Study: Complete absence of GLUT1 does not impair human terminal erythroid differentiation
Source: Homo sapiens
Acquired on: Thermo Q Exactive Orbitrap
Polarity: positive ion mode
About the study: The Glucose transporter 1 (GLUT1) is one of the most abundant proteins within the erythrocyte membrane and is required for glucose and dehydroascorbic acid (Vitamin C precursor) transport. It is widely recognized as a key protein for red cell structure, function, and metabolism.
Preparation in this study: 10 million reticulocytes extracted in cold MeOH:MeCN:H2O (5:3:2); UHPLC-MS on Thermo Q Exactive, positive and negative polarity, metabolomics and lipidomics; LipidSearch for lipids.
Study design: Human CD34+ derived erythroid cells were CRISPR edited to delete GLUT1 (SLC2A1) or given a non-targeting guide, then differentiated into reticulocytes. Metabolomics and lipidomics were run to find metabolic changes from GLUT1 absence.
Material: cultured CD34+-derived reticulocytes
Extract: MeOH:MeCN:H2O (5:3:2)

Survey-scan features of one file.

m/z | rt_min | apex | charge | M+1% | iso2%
743.5401 | 2.05 | 2.6e4 | - | - | -
150.0372 | 2.05 | 2.5e4 | - | - | -
265.1788 | 2.05 | 2.4e4 | - | - | -
793.5550 | 2.05 | 2.0e4 | - | - | -
194.1538 | 2.05 | 2.0e4 | - | - | -
294.2273 | 2.05 | 2.0e4 | - | - | -
322.2583 | 2.05 | 1.9e4 | - | - | -
283.1899 | 2.05 | 1.6e4 | - | - | -
742.5722 | 2.05 | 1.5e4 | - | - | -
484.3838 | 2.05 | 1.5e4 | - | - | -
440.3581 | 2.05 | 1.4e4 | - | - | -
396.3316 | 2.05 | 1.1e4 | - | - | -
759.5716 | 2.05 | 1.0e4 | - | - | -
675.5426 | 2.05 | 2.1e5 | 1 | 42 | 11
786.5996 | 2.05 | 2.0e5 | 1 | 54 | -
239.6642 | 2.05 | 1.8e5 | 2 | 38 | -
746.6044 | 2.05 | 1.3e5 | 1 | 49 | 21
286.3100 | 2.05 | 1.3e5 | 1 | 19 | -
750.5421 | 2.05 | 1.2e5 | 1 | 48 | 16
788.6143 | 2.05 | 1.2e5 | 1 | 46 | 15
393.3081 | 2.05 | 8.9e4 | 1 | 21 | -
812.6135 | 2.05 | 8.2e4 | 1 | 44 | 18
546.3521 | 2.05 | 8.2e4 | 1 | 32 | -
796.6191 | 2.05 | 7.4e4 | 1 | 51 | -
269.1280 | 2.05 | 6.0e4 | - | - | -
772.6192 | 2.05 | 5.2e4 | 1 | 45 | -
678.4695 | 2.05 | 4.8e4 | 1 | 41 | -
774.6338 | 2.05 | 4.0e4 | - | - | -
289.6732 | 2.05 | 3.8e4 | 2 | 40 | -
770.6027 | 2.05 | 3.7e4 | 1 | 48 | -
744.5886 | 2.05 | 2.9e4 | 1 | 59 | -
298.3101 | 2.05 | 2.7e4 | - | - | -
268.2631 | 2.05 | 2.3e4 | - | - | -
822.6347 | 2.05 | 2.1e4 | - | - | -
268.2994 | 2.05 | 1.7e4 | - | - | -
782.6031 | 2.05 | 1.4e4 | - | - | -
714.5051 | 2.05 | 1.2e4 | - | - | -
800.5411 | 2.05 | 1.0e4 | - | - | -
823.6569 | 2.06 | 1.5e5 | 1 | 59 | 18
423.3225 | 2.06 | 8.0e4 | 1 | 34 | -
452.3728 | 2.06 | 4.9e4 | - | - | -
482.3594 | 2.06 | 4.8e4 | 1 | 28 | -
464.3494 | 2.06 | 4.7e4 | - | - | -
437.1930 | 2.06 | 4.4e4 | - | - | -
428.3748 | 2.06 | 4.3e4 | - | - | -
415.2110 | 2.06 | 3.7e4 | - | - | -
315.1561 | 2.06 | 3.6e4 | - | - | -
372.3468 | 2.06 | 2.6e4 | - | - | -
830.5689 | 2.06 | 2.3e4 | 1 | 51 | -
375.2129 | 2.06 | 2.3e4 | - | - | -
267.1950 | 2.06 | 2.1e4 | - | - | -
330.2270 | 2.06 | 1.3e4 | - | - | -
227.2003 | 2.06 | 1.2e4 | - | - | -
241.1796 | 2.06 | 1.2e4 | - | - | -
350.2894 | 2.06 | 1.2e4 | - | - | -
295.1899 | 2.07 | 1.7e5 | - | - | -
413.0723 | 2.07 | 1.1e5 | - | - | -
373.0799 | 2.07 | 7.4e4 | - | - | -
391.0904 | 2.07 | 6.1e4 | - | - | -
436.1483 | 2.07 | 5.8e4 | - | - | -
297.2421 | 2.07 | 3.6e4 | - | - | -
337.2344 | 2.07 | 2.8e4 | - | - | -
279.2315 | 2.07 | 2.5e4 | - | - | -
438.3420 | 2.07 | 1.3e4 | - | - | -
383.3304 | 2.07 | 1.2e4 | - | - | -
249.2058 | 2.08 | 2.5e4 | - | - | -
226.9512 | 2.08 | 2.0e4 | - | - | -
321.1669 | 2.08 | 1.8e4 | - | - | -
310.3099 | 2.08 | 1.1e4 | - | - | -
327.3365 | 2.09 | 1.7e5 | 1 | 23 | -
440.4093 | 2.09 | 9.6e4 | 1 | 28 | -
251.1639 | 2.09 | 8.4e4 | - | - | -
90.9772 | 2.09 | 6.8e4 | - | - | -
342.3363 | 2.09 | 3.3e4 | - | - | -
373.2944 | 2.09 | 2.6e4 | - | - | -
158.9640 | 2.09 | 1.7e4 | - | - | -
221.1519 | 2.09 | 1.2e4 | - | - | -
179.1065 | 2.10 | 1.0e5 | - | - | -
413.2867 | 2.10 | 7.6e4 | - | - | -
409.3498 | 2.10 | 1.7e4 | - | - | -
183.1742 | 2.10 | 1.6e4 | - | - | -
201.1847 | 2.10 | 1.4e4 | - | - | -
498.3997 | 2.10 | 1.3e4 | - | - | -
808.5815 | 2.10 | 1.6e5 | 1 | 47 | -
309.3259 | 2.10 | 1.5e5 | 1 | 20 | -
794.6031 | 2.10 | 7.7e4 | 1 | 42 | -
256.2267 | 2.10 | 5.9e4 | - | - | -
278.2087 | 2.10 | 5.2e4 | - | - | -
832.5816 | 2.10 | 5.2e4 | 1 | 55 | -
833.6487 | 2.10 | 4.1e4 | 1 | 49 | -
329.1491 | 2.10 | 3.9e4 | - | - | -
335.2188 | 2.10 | 3.7e4 | - | - | -
816.5844 | 2.10 | 3.6e4 | 1 | 59 | -
820.6185 | 2.10 | 3.3e4 | - | - | -
383.2582 | 2.10 | 3.1e4 | - | - | -
792.5855 | 2.10 | 2.6e4 | - | - | -
592.3964 | 2.10 | 2.5e4 | - | - | -
381.2425 | 2.10 | 2.5e4 | - | - | -
802.5335 | 2.10 | 2.4e4 | - | - | -
794.5650 | 2.10 | 2.4e4 | 1 | 67 | -
454.3733 | 2.10 | 1.9e4 | - | - | -
410.3463 | 2.10 | 1.8e4 | - | - | -
367.2633 | 2.10 | 1.6e4 | - | - | -
279.1929 | 2.10 | 1.5e4 | - | - | -
349.2945 | 2.10 | 1.5e4 | - | - | -
147.0804 | 2.10 | 1.5e4 | - | - | -
807.6337 | 2.10 | 1.4e4 | - | - | -
770.5607 | 2.10 | 1.3e4 | - | - | -
510.3912 | 2.10 | 1.2e4 | - | - | -
191.1065 | 2.10 | 1.2e4 | - | - | -
312.2164 | 2.10 | 1.1e4 | - | - | -
326.3412 | 2.10 | 9.8e3 | - | - | -
838.6311 | 2.10 | 9.6e3 | - | - | -
153.1273 | 2.10 | 8.5e3 | - | - | -
107.0495 | 2.11 | 1.8e5 | - | - | -
601.3468 | 2.11 | 1.7e5 | 1 | 37 | -
756.5502 | 2.11 | 1.3e5 | 1 | 47 | -
768.5865 | 2.11 | 1.2e5 | 1 | 45 | -
81.0455 | 2.11 | 8.9e4 | - | - | -
212.2007 | 2.11 | 7.2e4 | - | - | -
697.5243 | 2.11 | 6.2e4 | 1 | 42 | -
818.5997 | 2.11 | 5.3e4 | - | - | -
834.5951 | 2.11 | 5.1e4 | 1 | 52 | -
560.3787 | 2.11 | 4.4e4 | - | - | -
623.3288 | 2.11 | 4.3e4 | - | - | -
374.1408 | 2.11 | 3.4e4 | - | - | -
772.5213 | 2.11 | 3.2e4 | 1 | 67 | -
163.0977 | 2.11 | 3.1e4 | - | - | -
339.1329 | 2.11 | 2.8e4 | - | - | -
504.3419 | 2.11 | 2.7e4 | - | - | -
798.5348 | 2.11 | 2.7e4 | 1 | 42 | -
374.3624 | 2.11 | 2.5e4 | - | - | -
300.2894 | 2.11 | 2.5e4 | - | - | -
796.5792 | 2.11 | 2.2e4 | - | - | -
790.5683 | 2.11 | 2.1e4 | - | - | -
838.5568 | 2.11 | 2.0e4 | - | - | -
351.2137 | 2.11 | 1.7e4 | - | - | -
371.2765 | 2.11 | 1.3e4 | - | - | -
814.5306 | 2.11 | 1.2e4 | - | - | -
314.2686 | 2.11 | 1.1e4 | - | - | -
415.3026 | 2.11 | 1.1e4 | - | - | -
746.5094 | 2.11 | 1.1e4 | - | - | -
327.2506 | 2.11 | 1.0e4 | - | - | -
516.3526 | 2.12 | 1.1e5 | - | - | -
85.0767 | 2.12 | 9.7e4 | - | - | -
521.3079 | 2.12 | 8.1e4 | - | - | -
277.1794 | 2.12 | 7.0e4 | - | - | -
472.3264 | 2.12 | 5.7e4 | - | - | -
317.1719 | 2.12 | 5.1e4 | - | - | -
269.1281 | 2.12 | 4.8e4 | - | - | -
450.3548 | 2.12 | 3.8e4 | - | - | -
264.0899 | 2.12 | 2.5e4 | - | - | -
235.1327 | 2.12 | 2.1e4 | - | - | -
241.1407 | 2.12 | 2.0e4 | - | - | -
452.3579 | 2.12 | 1.4e4 | - | - | -
251.2003 | 2.12 | 9.4e3 | - | - | -
496.3843 | 2.12 | 9.3e3 | - | - | -
789.5206 | 2.12 | 8.0e3 | - | - | -
299.0787 | 2.13 | 2.4e5 | - | - | -
224.0631 | 2.13 | 2.3e5 | - | - | -
322.0773 | 2.13 | 1.6e5 | - | - | -
299.0614 | 2.13 | 1.1e5 | - | - | -
149.0597 | 2.13 | 1.0e5 | - | - | -
315.0926 | 2.13 | 8.7e4 | - | - | -
337.1039 | 2.13 | 7.8e4 | - | - | -
307.1876 | 2.13 | 7.8e4 | - | - | -
332.1191 | 2.13 | 7.4e4 | - | - | -
302.2322 | 2.13 | 7.3e4 | - | - | -
282.0496 | 2.13 | 6.1e4 | - | - | -
170.0963 | 2.13 | 5.9e4 | - | - | -
248.0587 | 2.13 | 5.8e4 | - | - | -
207.0321 | 2.13 | 5.3e4 | - | - | -
285.2057 | 2.13 | 5.3e4 | - | - | -
283.0475 | 2.13 | 4.5e4 | - | - | -
213.1847 | 2.13 | 4.0e4 | - | - | -
221.1171 | 2.13 | 3.3e4 | - | - | -
526.2924 | 2.13 | 2.2e4 | - | - | -
408.3313 | 2.13 | 2.0e4 | - | - | -
364.3052 | 2.13 | 1.4e4 | - | - | -
217.1623 | 2.13 | 1.4e4 | - | - | -
332.2790 | 2.13 | 1.2e4 | - | - | -
376.3053 | 2.14 | 3.6e4 | - | - | -
391.1463 | 2.14 | 3.6e4 | - | - | -
420.3314 | 2.14 | 3.4e4 | - | - | -
430.3899 | 2.14 | 2.9e4 | - | - | -
191.1793 | 2.14 | 2.7e4 | - | - | -
454.3888 | 2.14 | 1.7e4 | - | - | -
339.2504 | 2.15 | 8.5e4 | 1 | 20 | -
281.2472 | 2.15 | 8.4e4 | 1 | 17 | -
301.1544 | 2.15 | 2.6e4 | - | - | -
342.3727 | 2.15 | 1.8e4 | - | - | -
197.1899 | 2.15 | 1.7e4 | - | - | -
369.3836 | 2.15 | 9.8e3 | - | - | -
393.3204 | 2.15 | 8.6e3 | - | - | -
341.2670 | 2.15 | 7.1e3 | - | - | -
195.1015 | 2.15 | 1.4e5 | - | - | -
487.0914 | 2.15 | 1.3e5 | 1 | 42 | 26
447.0989 | 2.15 | 1.1e5 | 1 | 36 | 20
465.1096 | 2.15 | 8.3e4 | 1 | 33 | 20
510.1674 | 2.15 | 7.5e4 | 1 | 41 | 25
